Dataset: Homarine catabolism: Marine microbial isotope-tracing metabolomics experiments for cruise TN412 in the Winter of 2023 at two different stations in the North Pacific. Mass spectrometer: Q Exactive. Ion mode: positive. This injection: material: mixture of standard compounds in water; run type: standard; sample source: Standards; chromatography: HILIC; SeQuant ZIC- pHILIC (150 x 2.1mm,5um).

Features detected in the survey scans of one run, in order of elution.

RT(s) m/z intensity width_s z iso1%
8 60.081 6.8e4 17 - -
8 82.066 6.4e4 5 - -
8 436.177 6.1e4 13 - -
8 161.096 4.4e4 10 - -
8 273.127 4.2e4 6 - -
8 76.076 3.1e4 7 - -
9 253.924 2.3e5 20 - -
9 402.882 1.9e5 35 - -
9 424.864 1.1e5 32 - -
9 334.944 9.2e4 61 - -
9 452.172 7.4e4 5 - -
9 403.877 4.5e4 9 - -
9 215.088 4.0e4 9 - -
9 527.879 3.8e4 18 - -
10 212.936 2.1e5 36 - -
10 102.034 5.8e4 11 - -
11 526.883 1.3e5 36 - -
11 358.918 7.5e4 13 - -
11 226.905 5.7e4 18 - -
11 122.097 5.3e4 81 - -
12 178.123 1.2e5 53 - -
12 166.064 3.6e4 11 - -
12 91.051 3.5e4 6 - -
13 94.066 1.7e5 15 - -
13 325.080 8.1e4 18 - -
13 297.913 7.0e4 13 - -
13 425.859 6.3e4 21 - -
13 312.229 4.2e4 62 - -
13 310.061 3.4e4 8 - -
14 520.355 1.4e5 62 - -
14 359.888 8.4e4 19 - -
14 170.950 4.0e4 5 - -
14 329.280 4.0e4 35 - -
14 465.878 3.3e4 11 - -
15 147.959 1.4e5 22 - -
15 235.921 8.4e4 36 - -
15 381.895 4.4e4 11 - -
15 80.050 1.3e5 51 - -
15 114.119 8.9e4 13 - -
15 460.269 3.8e4 4 - -
